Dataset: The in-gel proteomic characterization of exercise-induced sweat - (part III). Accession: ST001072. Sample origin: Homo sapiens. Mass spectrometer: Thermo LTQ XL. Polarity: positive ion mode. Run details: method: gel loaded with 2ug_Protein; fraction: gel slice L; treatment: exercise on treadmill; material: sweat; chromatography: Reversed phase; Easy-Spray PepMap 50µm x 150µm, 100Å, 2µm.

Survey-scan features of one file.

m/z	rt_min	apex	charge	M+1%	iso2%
1086.787	13.35	1.8e4	-	-	-
990.807	13.35	1.1e4	-	-	-
372.099	13.72	8.3e3	-	-	-
816.834	13.84	2.5e4	-	-	-
1088.768	13.84	1.3e4	-	-	-
946.792	13.84	1.2e4	-	-	-
1085.796	13.84	1.1e4	-	-	-
590.890	13.84	8.5e3	-	-	-
817.840	13.97	2.2e4	-	-	-
818.814	13.97	1.3e4	-	-	-
954.789	14.04	1.5e4	-	-	-
674.846	14.04	1.2e4	-	-	-
956.776	14.17	1.2e4	-	-	-
878.804	14.17	1.0e4	-	-	-
523.903	14.41	1.5e4	-	-	-
814.794	14.47	8.5e3	-	-	-
662.855	14.50	2.0e4	-	-	-
577.124	14.50	1.4e4	-	-	-
929.831	14.50	1.1e4	-	-	-
506.887	14.61	1.4e4	-	-	-
660.875	14.61	1.1e4	-	-	-
430.912	14.61	9.1e3	-	-	-
521.925	14.68	2.1e4	-	-	-
586.873	14.68	1.5e4	-	-	-
828.829	14.68	1.2e4	-	-	-
697.416	14.82	3.0e4	-	-	-
724.829	14.87	1.5e4	-	-	-
598.867	14.95	2.2e4	-	-	-
431.083	14.95	1.8e4	-	-	-
361.024	14.95	1.5e4	-	-	-
446.118	14.95	1.1e4	-	-	-
559.937	14.95	8.8e3	-	-	-
664.837	14.98	1.2e4	-	-	-
698.870	14.98	7.1e3	-	-	-
718.394	15.03	1.9e4	-	-	-
424.895	15.03	9.9e3	-	-	-
498.321	15.03	9.7e3	-	-	-
519.137	15.03	8.3e3	-	-	-
528.871	15.06	1.7e4	-	-	-
416.035	15.06	1.1e4	-	-	-
526.880	15.12	2.9e4	-	-	-
657.900	15.12	1.9e4	-	-	-
659.879	15.12	1.5e4	-	-	-
505.103	15.12	1.0e4	-	-	-
684.837	15.22	1.3e4	-	-	-
432.893	15.22	8.3e3	-	-	-
688.396	15.30	1.1e4	-	-	-
698.948	15.35	1.4e4	-	-	-
811.878	15.35	1.2e4	-	-	-
818.815	15.43	1.2e4	-	-	-
462.970	15.43	8.7e3	-	-	-
946.790	15.48	1.2e4	-	-	-
581.917	15.53	1.4e4	-	-	-
445.944	15.53	1.3e4	-	-	-
372.099	15.53	8.0e3	-	-	-
489.053	15.56	8.8e3	-	-	-
678.820	15.56	8.7e3	-	-	-
447.115	15.56	7.4e3	-	-	-
789.897	15.67	1.1e4	-	-	-
828.882	15.67	9.9e3	-	-	-
412.978	15.67	9.2e3	-	-	-
652.942	15.67	8.4e3	-	-	-
369.121	15.70	8.1e3	-	-	-
430.887	15.73	1.2e4	-	-	-
564.968	15.73	1.0e4	-	-	-
462.892	15.83	9.4e3	-	-	-
519.136	15.83	8.8e3	-	-	-
398.196	16.08	1.7e4	-	-	-
564.891	16.21	1.0e4	-	-	-
831.490	16.34	6.4e4	1	38	-
561.269	16.34	2.1e4	-	-	-
879.414	16.47	2.4e4	-	-	-
1158.495	16.47	1.9e4	-	-	-
398.530	16.47	1.8e4	-	-	-
707.352	16.47	1.2e4	-	-	-
428.994	16.60	1.8e4	-	-	-
365.233	16.60	1.5e4	-	-	-
622.258	16.72	6.1e4	2	62	-
751.441	16.72	4.1e4	1	45	-
645.227	16.72	1.3e4	-	-	-
629.266	16.85	3.1e4	-	-	-
743.390	16.85	2.9e4	-	-	-
1192.576	16.85	2.0e4	-	-	-
1037.226	16.85	1.3e4	-	-	-
678.391	16.97	3.0e4	-	-	-
606.262	16.97	2.1e4	-	-	-
416.249	16.97	1.7e4	-	-	-
553.255	16.97	1.5e4	-	-	-
622.390	16.97	1.2e4	-	-	-
471.942	16.97	9.7e3	-	-	-
560.302	17.09	6.3e4	-	-	-
701.368	17.09	4.9e4	-	-	-
789.253	17.09	2.0e4	-	-	-
605.777	17.09	1.3e4	-	-	-
504.106	17.21	1.5e4	-	-	-
773.227	17.21	1.3e4	-	-	-
774.432	17.33	3.4e4	-	-	-
903.244	17.33	2.6e4	-	-	-
1265.491	17.33	1.8e4	-	-	-
582.284	17.33	1.4e4	-	-	-
361.024	17.33	1.3e4	-	-	-
749.266	17.33	1.3e4	-	-	-
981.436	17.45	4.1e4	-	-	-
552.250	17.45	3.9e4	-	-	-
539.286	17.45	3.1e4	-	-	-
400.265	17.58	6.3e4	1	20	-
653.279	17.58	3.3e4	-	-	-
723.349	17.58	2.2e4	-	-	-
777.354	17.58	1.3e4	-	-	-
497.317	17.71	5.5e4	-	-	-
476.757	17.71	2.6e4	-	-	-
491.220	17.71	2.5e4	-	-	-
553.273	17.71	2.4e4	-	-	-
703.346	17.71	1.8e4	-	-	-
561.306	17.71	1.8e4	-	-	-
813.380	17.71	1.6e4	-	-	-
415.230	17.71	1.2e4	-	-	-
393.248	17.83	5.9e4	1	21	-
559.292	17.83	5.7e4	-	-	-
637.251	17.83	3.6e4	-	-	-
758.891	17.83	2.8e4	2	110	-
667.268	17.83	2.6e4	1	39	-
603.370	17.83	1.7e4	-	-	-
610.268	17.83	1.6e4	-	-	-
383.239	17.83	1.6e4	-	-	-
611.256	17.83	1.5e4	-	-	-
689.250	17.83	1.3e4	-	-	-
848.392	17.95	7.1e4	1	27	-
672.365	17.95	5.4e4	-	-	-
443.751	17.95	3.9e4	-	-	-
624.350	17.95	1.6e4	-	-	-
639.311	17.95	1.3e4	-	-	-
558.322	18.08	3.8e4	-	-	-
812.375	18.08	3.5e4	-	-	-
982.437	18.08	2.9e4	-	-	-
625.322	18.08	1.6e4	-	-	-
883.387	18.20	4.3e4	-	-	-
1197.546	18.20	4.1e4	1	72	-
910.451	18.20	3.2e4	-	-	-
623.312	18.20	2.8e4	-	-	-
476.244	18.20	2.2e4	-	-	-
796.356	18.20	1.6e4	-	-	-
519.298	18.20	9.8e3	-	-	-
454.725	18.32	5.8e4	2	38	-
623.346	18.32	4.8e4	-	-	-
673.285	18.32	3.4e4	-	-	-
648.311	18.32	3.1e4	-	-	-
635.273	18.32	2.0e4	-	-	-
752.354	18.32	1.5e4	-	-	-
444.254	18.32	1.1e4	-	-	-
809.375	18.44	7.2e4	-	-	-
930.427	18.44	3.3e4	-	-	-
431.260	18.44	1.8e4	-	-	-
932.400	18.44	1.8e4	-	-	-
678.392	18.68	3.3e4	-	-	-
385.218	18.68	2.8e4	-	-	-
389.238	18.68	2.4e4	-	-	-
722.325	18.68	1.0e4	-	-	-
698.367	18.81	5.3e4	-	-	-
827.369	18.81	2.9e4	-	-	-
403.248	18.81	1.6e4	-	-	-
700.343	19.07	3.6e4	-	-	-
589.353	19.07	3.1e4	-	-	-
714.331	19.07	1.4e4	-	-	-
430.886	19.07	1.3e4	-	-	-
360.026	19.19	1.9e4	-	-	-
547.245	19.27	7.0e4	-	-	-
599.193	19.27	7.0e4	-	-	-
1172.488	19.27	6.3e4	-	-	-
546.755	19.27	6.2e4	-	-	-
599.227	19.27	5.6e4	-	-	-
591.724	19.27	5.5e4	-	-	-
483.217	19.27	5.0e4	-	-	-
1188.453	19.27	4.9e4	-	-	-
1140.503	19.27	4.4e4	-	-	-
965.427	19.27	4.2e4	-	-	-
1248.474	19.27	4.2e4	1	60	-
1272.432	19.27	3.8e4	1	63	-
595.232	19.27	3.8e4	-	-	-
597.226	19.27	3.5e4	-	-	-
471.291	19.27	3.4e4	-	-	-
538.242	19.27	3.1e4	-	-	-
383.118	19.27	3.1e4	-	-	-
648.212	19.27	2.9e4	-	-	-
556.770	19.27	2.9e4	-	-	-
487.176	19.27	2.7e4	-	-	-
613.707	19.27	2.7e4	-	-	-
474.327	19.27	2.6e4	-	-	-
1193.447	19.27	2.5e4	-	-	-
374.239	19.27	2.3e4	-	-	-
1168.476	19.27	2.3e4	-	-	-
942.375	19.27	2.2e4	-	-	-
527.208	19.27	2.1e4	-	-	-
685.360	19.27	2.0e4	-	-	-
644.702	19.27	1.9e4	-	-	-
484.166	19.36	6.7e4	-	-	-
577.747	19.36	6.5e4	-	-	-
638.324	19.36	6.4e4	-	-	-
1181.435	19.36	6.0e4	-	-	-
611.313	19.36	6.0e4	-	-	-
